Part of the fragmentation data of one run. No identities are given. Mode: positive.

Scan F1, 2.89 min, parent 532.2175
143.033 2
231.066 3
265.086 4
275.056 2
275.091 13
276.099 1
293.080 4
297.112 5
319.090 1
325.108 5
327.084 1
342.110 6
357.136 2
427.140 1
458.118 3
473.145 100
474.148 31
475.151 6
532.217 8

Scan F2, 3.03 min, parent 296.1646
91.056 5
115.052 3
131.050 3
153.071 3
178.077 100
179.083 19
191.086 76
192.090 15
193.099 20
194.105 4
202.080 5
203.086 8
204.092 26
207.079 14
216.091 3
217.105 8
219.084 4
219.117 55
220.086 5
220.119 9
221.096 5
228.092 3
229.102 33
230.103 5
231.083 11
232.089 19
233.090 5
247.111 15
248.118 3
250.157 6
278.155 8

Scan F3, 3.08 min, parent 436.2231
72.081 4
117.031 5
120.059 7
145.030 16
146.034 15
147.042 4
155.119 5
202.088 9
203.095 22
204.095 4
263.073 5
265.089 40
266.086 11
290.082 23
291.066 61
292.070 10
293.082 12
308.089 5
320.131 5
347.141 13
348.125 100
349.128 21
350.136 10
362.142 7
365.151 7
418.208 6
419.198 54
420.201 21
436.223 89

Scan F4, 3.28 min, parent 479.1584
181.065 3
182.074 2
183.076 1
217.042 100
218.045 21
219.039 37
220.040 3

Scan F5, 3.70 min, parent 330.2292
167.078 6
168.080 10
212.107 5
266.154 28
267.157 8
328.190 100

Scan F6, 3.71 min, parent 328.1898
99.083 5
168.081 15
212.108 9
266.154 24
284.165 9
328.191 100

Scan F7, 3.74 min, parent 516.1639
156.082 7
253.136 5
298.089 100
299.094 21
300.091 8
395.141 52
396.143 23
397.148 7

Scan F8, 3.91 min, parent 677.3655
674.357 19
674.856 20
675.353 7
675.864 6
677.365 100

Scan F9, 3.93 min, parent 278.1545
91.056 6
115.049 5
129.070 5
178.076 37
179.081 14
190.081 4
191.085 26
192.089 6
202.078 7
203.084 17
204.093 29
205.098 10
215.084 19
216.095 22
217.098 13
218.111 5
219.083 9
219.117 32
227.087 4
228.093 30
229.100 100
230.103 13
231.078 5
231.115 7
232.087 6
233.091 6
247.111 8
248.118 5

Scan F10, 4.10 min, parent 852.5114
850.497 1
852.511 100

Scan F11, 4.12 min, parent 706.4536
704.443 1
706.454 100

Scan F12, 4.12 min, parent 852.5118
842.479 1
850.478 1
852.512 100

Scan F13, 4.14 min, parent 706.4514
644.017 1
704.457 1
706.453 100

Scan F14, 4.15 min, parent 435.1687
197.058 6
215.025 4
217.024 2
232.028 2
247.051 100
248.055 13
249.049 30
250.054 2

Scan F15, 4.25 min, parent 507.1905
165.069 9
166.078 15
201.047 100
202.050 19
203.043 33
204.049 5

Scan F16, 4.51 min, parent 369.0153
297.484 79
306.189 100

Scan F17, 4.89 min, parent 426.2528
133.101 4
145.100 7
157.100 10
159.117 6
163.110 5
171.117 5
175.111 5
183.115 5
185.134 5
193.123 5
197.134 6
209.131 7
211.147 5
225.164 9
227.143 9
235.148 6
241.157 6
245.153 16
253.159 9
259.170 5
271.169 14
285.182 7
297.182 9
307.242 4
311.199 6
317.226 18
318.233 5
335.237 54
336.241 12
353.247 100
354.250 29
371.259 36
372.261 10
389.268 5
399.238 4
409.204 12

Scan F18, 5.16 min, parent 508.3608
98.061 7
116.070 29
134.082 28
149.131 9
159.118 6
161.129 7
175.147 8
177.128 7
196.097 6
201.163 11
215.182 6
252.158 7
292.189 6
304.191 7
332.224 7
339.269 25
355.262 6
454.332 100
455.336 30
456.336 6
465.253 7
472.343 42
473.345 14
490.350 7

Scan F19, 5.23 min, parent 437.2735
110.071 4
133.100 4
145.102 9
147.119 7
159.115 5
185.134 4
199.146 7
213.163 4
227.179 6
245.153 5
247.171 8
254.200 5
255.209 5
273.185 5
293.082 4
355.265 100
356.268 30
357.263 4
359.138 4
389.158 4
405.153 4
407.170 18
408.169 4
408.193 4
409.181 53
410.186 20
423.163 4
425.180 8
427.191 40
428.199 8

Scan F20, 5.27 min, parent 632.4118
145.100 3
213.162 2
261.181 2
337.252 2
355.264 100
356.266 28
357.268 3
373.274 16
401.254 2
410.257 3
428.264 2
429.229 2
431.279 5
432.277 2
447.242 17
448.246 6
465.253 61
466.254 10
467.255 2
469.243 2
483.264 11
484.268 3

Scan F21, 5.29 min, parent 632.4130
159.113 5
355.264 100
356.270 28
373.272 11
374.276 5
429.233 7
431.277 12
447.243 16
448.245 5
459.342 17
465.252 54
466.253 13
467.258 5
483.262 19

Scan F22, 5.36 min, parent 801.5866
337.251 3
355.264 100
356.266 23
373.274 28
374.280 11
389.275 3

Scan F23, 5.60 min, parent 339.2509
109.098 5
159.118 5
173.134 9
319.244 6
337.253 13
339.249 100

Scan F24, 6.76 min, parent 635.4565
243.091 3
261.100 7
319.195 3
337.205 41
338.209 8
355.216 100
356.218 22
357.220 3
359.205 1
373.227 8
374.230 2
635.454 7

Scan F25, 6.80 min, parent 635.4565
243.089 2
261.101 5
262.108 1
319.194 4
335.193 1
337.206 33
338.211 7
353.181 3
355.215 100
356.220 19
357.219 3
373.228 9
374.231 2
635.458 6

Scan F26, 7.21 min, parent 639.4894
321.213 9
339.222 62
340.224 20
345.236 5
355.219 5
357.231 100
358.234 18
375.242 60
376.245 11
639.488 28

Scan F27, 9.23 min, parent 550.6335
298.348 5
550.628 100

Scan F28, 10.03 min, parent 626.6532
190.901 6
246.923 2
331.952 3
413.983 3
415.973 4
416.971 3
456.993 3
458.984 3
477.004 4
478.988 3
480.002 2
540.005 5
541.006 13
542.010 8
559.013 7
560.023 3
622.032 3
623.032 100
624.035 69
625.031 7

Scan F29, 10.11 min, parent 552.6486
142.939 4
550.629 100

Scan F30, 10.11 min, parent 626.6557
190.902 9
269.937 5
336.943 2
393.975 2
413.977 2
414.982 3
415.968 4
416.974 3
456.990 3
477.006 3
477.987 5
478.985 3
479.993 3
540.008 3
541.010 15
542.011 7
559.014 5
622.028 5
623.030 100
624.033 72
625.040 8

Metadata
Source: Homo sapiens
Acquired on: impact
Sample: treatment: surgery (ileocolonic resection or colectomy); material: feces; clinical group: Crohn's disease
Data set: SEED Grants - IBD Fecal
